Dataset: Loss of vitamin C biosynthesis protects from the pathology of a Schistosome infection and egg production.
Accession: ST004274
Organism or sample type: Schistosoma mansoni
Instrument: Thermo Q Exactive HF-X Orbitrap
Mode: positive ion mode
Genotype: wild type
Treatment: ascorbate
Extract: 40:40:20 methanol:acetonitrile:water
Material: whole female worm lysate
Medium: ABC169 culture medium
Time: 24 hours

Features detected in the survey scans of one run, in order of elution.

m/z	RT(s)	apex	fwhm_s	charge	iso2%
507.790	597	2.3e5	14	-	-
124.024	597	1.6e5	13	-	-
628.001	597	1.5e5	15	-	-
168.068	597	1.4e5	11	-	-
127.000	597	1.2e5	11	-	-
601.952	597	1.2e5	8	-	-
365.206	597	1.1e5	32	-	-
279.093	597	1.0e5	44	-	-
194.081	597	9.3e4	31	-	-
284.221	597	8.6e4	18	-	-
208.075	597	8.6e4	16	-	-
634.450	597	8.3e4	8	-	-
208.990	597	8.0e4	14	-	-
142.086	597	7.2e4	8	-	-
551.952	598	1.4e6	15	-	-
586.974	598	9.1e5	11	1	-
91.054	598	4.4e5	344	-	-
627.947	598	3.3e5	14	1	-
154.005	598	2.6e5	10	-	-
508.212	598	2.2e5	8	-	-
545.947	598	1.8e5	7	-	-
239.105	598	1.8e5	21	-	-
553.950	598	1.7e5	18	-	-
102.034	598	1.7e5	16	-	-
533.998	598	1.2e5	11	-	-
196.003	598	1.2e5	13	-	-
372.100	598	1.2e5	29	-	-
567.968	598	1.0e5	14	-	-
530.199	598	9.0e4	9	-	-
211.107	598	8.5e4	29	-	-
132.491	598	7.4e4	8	-	-
77.815	598	5.6e4	11	-	-
546.997	599	3.4e5	15	1	24
221.084	599	1.5e5	55	-	-
563.921	599	1.4e5	16	-	-
546.961	599	1.0e5	15	-	-
591.006	599	9.8e4	10	-	-
158.012	599	6.9e4	8	-	-
214.098	601	2.0e5	18	-	-
306.092	601	1.6e5	13	-	-
195.087	601	1.4e5	8	-	-
755.132	601	1.3e5	11	-	-
340.080	601	1.1e5	11	-	-
669.076	602	2.1e5	15	-	-
213.093	602	1.3e5	5	-	-
143.081	602	8.7e4	34	-	-
150.112	602	8.2e4	14	-	-
216.123	602	7.5e4	32	-	-
118.064	602	6.6e4	9	-	-
158.153	602	4.8e4	6	-	-
249.071	603	1.4e6	11	1	-
744.080	603	5.0e5	13	1	-
307.082	603	1.7e5	20	2	-
140.003	603	1.1e5	7	-	-
145.133	603	1.1e5	58	-	-
271.053	603	9.1e4	10	-	-
912.003	603	8.7e4	11	-	-
204.086	603	8.4e4	39	-	-
468.004	603	6.5e4	9	-	-
120.080	603	6.3e4	24	-	-
273.144	603	5.6e4	10	-	-
422.034	604	8.5e5	12	1	-
195.977	604	2.2e5	9	-	-
226.179	604	2.1e5	14	-	-
194.154	604	1.3e5	58	-	-
671.072	604	1.2e5	13	-	-
82.065	604	9.3e4	9	-	-
336.103	604	6.6e4	10	-	-
109.101	604	6.6e4	17	-	-
81.070	604	6.4e4	22	-	-
87.055	604	5.7e4	14	-	-
141.065	604	5.3e4	16	-	-
98.984	604	4.9e4	7	-	-
405.008	605	1.4e6	12	1	-
309.165	605	4.7e5	15	1	-
471.217	605	1.1e5	7	-	-
442.964	605	1.1e5	12	-	-
333.167	605	9.8e4	22	-	-
225.042	605	6.8e4	13	-	-
426.990	606	3.8e5	12	-	-
97.028	606	1.9e5	12	-	-
123.084	606	1.5e5	25	-	-
331.044	606	9.6e4	37	-	-
202.107	606	8.8e4	59	-	-
132.076	606	7.2e4	13	-	-
783.571	606	4.8e4	7	-	-
421.171	606	4.6e4	7	-	-
635.139	607	2.2e5	9	-	-
118.065	607	1.1e5	8	-	-
464.946	607	7.6e4	6	-	-
363.114	609	1.5e5	15	-	-
118.084	609	1.3e5	10	-	-
448.972	609	1.2e5	5	-	-
74.061	609	4.4e4	8	-	-
234.076	610	6.8e5	21	-	-
448.115	610	5.6e4	10	-	-
354.284	610	4.9e4	7	-	-
556.136	611	3.6e5	12	1	-
819.444	611	1.5e5	7	-	-
142.948	611	8.9e4	16	-	-
